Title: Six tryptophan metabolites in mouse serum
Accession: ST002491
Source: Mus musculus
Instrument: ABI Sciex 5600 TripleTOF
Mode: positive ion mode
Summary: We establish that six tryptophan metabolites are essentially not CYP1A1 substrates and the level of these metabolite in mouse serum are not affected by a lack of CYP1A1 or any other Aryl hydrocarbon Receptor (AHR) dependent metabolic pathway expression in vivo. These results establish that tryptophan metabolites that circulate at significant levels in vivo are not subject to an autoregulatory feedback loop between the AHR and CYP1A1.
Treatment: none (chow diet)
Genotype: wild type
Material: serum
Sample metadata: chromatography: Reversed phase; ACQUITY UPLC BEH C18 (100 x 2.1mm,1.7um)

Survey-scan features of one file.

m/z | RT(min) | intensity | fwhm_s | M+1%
237.1085 | 8.63 | 4.4e2 | 23 | -
305.0684 | 8.68 | 8.5e2 | 18 | -
227.1263 | 8.68 | 8.5e2 | 13 | -
274.1757 | 8.68 | 6.8e2 | 18 | -
515.3404 | 8.68 | 5.5e2 | 13 | -
191.1054 | 8.68 | 4.1e2 | 21 | -
399.1636 | 8.72 | 2.4e3 | 10 | -
537.3213 | 8.72 | 1.9e3 | 16 | -
318.2254 | 8.72 | 1.7e3 | 8 | -
538.3229 | 8.72 | 1.3e3 | 10 | -
413.1745 | 8.72 | 1.0e3 | 13 | -
115.9627 | 8.72 | 5.9e2 | 13 | -
251.1248 | 8.72 | 5.5e2 | 28 | -
56.0114 | 8.72 | 1.6e2 | 52 | -
253.1404 | 8.76 | 1.9e3 | 16 | -
209.1142 | 8.76 | 1.8e3 | 10 | -
158.9605 | 8.76 | 1.5e3 | 44 | -
130.9656 | 8.76 | 8.8e2 | 60 | -
213.1471 | 8.76 | 5.2e2 | 8 | -
255.1191 | 8.76 | 4.3e2 | 13 | -
532.3672 | 8.76 | 2.7e2 | 16 | -
283.0494 | 8.76 | 2.0e2 | 16 | -
372.0996 | 8.81 | 4.9e2 | 16 | -
417.1640 | 8.81 | 3.9e2 | 8 | -
560.3993 | 8.81 | 2.0e2 | 8 | -
208.9424 | 8.81 | 1.8e2 | 18 | -
186.2203 | 8.81 | 1.1e2 | 18 | -
255.1562 | 8.85 | 1.2e3 | 18 | -
293.1342 | 8.85 | 8.7e2 | 36 | -
355.1715 | 8.85 | 7.4e2 | 18 | -
316.2105 | 8.85 | 5.0e2 | 13 | -
215.1635 | 8.85 | 3.9e2 | 10 | -
215.1255 | 8.85 | 3.0e2 | 10 | -
274.2013 | 8.85 | 2.5e2 | 18 | -
296.1823 | 8.85 | 2.3e2 | 8 | -
419.2591 | 8.94 | 2.6e2 | 16 | -
96.9600 | 8.94 | 2.6e2 | 36 | -
546.3074 | 8.94 | 1.7e2 | 10 | -
61.0393 | 8.94 | 1.6e2 | 23 | -
69.9929 | 8.94 | 1.1e2 | 13 | -
581.3471 | 8.98 | 7.6e2 | 21 | 29
55.0072 | 8.98 | 1.8e2 | 28 | -
60.0439 | 8.98 | 1.7e2 | 23 | -
68.9930 | 8.98 | 1.5e2 | 13 | -
559.3650 | 8.98 | 1.4e2 | 13 | -
84.9940 | 8.98 | 1.1e2 | 18 | -
82.9962 | 8.98 | 7.8e1 | 13 | -
139.1104 | 9.02 | 6.2e2 | 8 | -
576.3927 | 9.02 | 1.9e2 | 16 | -
108.0801 | 9.02 | 7.4e1 | 13 | -
301.1999 | 9.07 | 2.0e3 | 16 | -
313.1604 | 9.07 | 8.6e2 | 10 | -
261.1091 | 9.07 | 2.0e2 | 10 | -
287.6112 | 9.11 | 1.3e3 | 36 | -
241.1420 | 9.11 | 9.2e2 | 18 | -
279.1147 | 9.11 | 4.7e2 | 18 | -
233.1147 | 9.11 | 4.4e2 | 18 | -
297.1662 | 9.15 | 8.0e2 | 16 | -
259.1529 | 9.15 | 6.7e2 | 10 | -
613.2406 | 9.15 | 5.6e2 | 23 | -
341.1563 | 9.15 | 4.3e2 | 31 | -
359.1678 | 9.15 | 2.9e2 | 8 | -
918.5021 | 9.20 | 1.5e3 | 13 | -
625.3737 | 9.20 | 1.0e3 | 23 | -
285.1081 | 9.20 | 4.5e2 | 23 | -
195.0981 | 9.20 | 3.8e2 | 21 | -
325.1607 | 9.24 | 1.6e3 | 10 | 20
918.3797 | 9.24 | 1.4e3 | 10 | -
286.6123 | 9.24 | 1.2e3 | 26 | -
562.2614 | 9.24 | 1.1e3 | 23 | -
487.6526 | 9.24 | 9.3e2 | 16 | -
273.1679 | 9.24 | 7.3e2 | 16 | -
278.6059 | 9.24 | 3.4e2 | 16 | -
683.3726 | 9.24 | 3.1e2 | 10 | -
645.2597 | 9.24 | 3.0e2 | 31 | -
441.3025 | 9.24 | 2.7e2 | 13 | -
89.9389 | 9.24 | 2.3e2 | 47 | -
561.7228 | 9.28 | 1.2e3 | 10 | 55
824.8838 | 9.28 | 7.1e2 | 13 | 98
288.1127 | 9.28 | 6.6e2 | 28 | -
339.1778 | 9.28 | 5.9e2 | 18 | -
512.2666 | 9.28 | 5.1e2 | 16 | -
280.1255 | 9.28 | 2.9e2 | 18 | -
822.3724 | 9.33 | 2.3e3 | 18 | 63
545.7233 | 9.33 | 1.8e3 | 23 | -
478.7503 | 9.33 | 1.6e3 | 16 | -
607.4361 | 9.33 | 1.5e3 | 10 | -
822.8846 | 9.33 | 1.5e3 | 16 | 96
526.2478 | 9.33 | 1.5e3 | 13 | -
355.1720 | 9.33 | 1.5e3 | 10 | -
551.1960 | 9.33 | 1.4e3 | 21 | 51
628.2437 | 9.33 | 1.3e3 | 31 | -
549.2705 | 9.33 | 1.2e3 | 13 | -
546.7860 | 9.33 | 1.2e3 | 23 | -
807.4113 | 9.33 | 1.1e3 | 16 | -
487.6457 | 9.33 | 9.9e2 | 34 | -
405.2098 | 9.33 | 9.6e2 | 16 | -
584.0709 | 9.33 | 8.3e2 | 26 | -
337.2500 | 9.33 | 8.3e2 | 21 | -
526.5087 | 9.33 | 7.3e2 | 16 | -
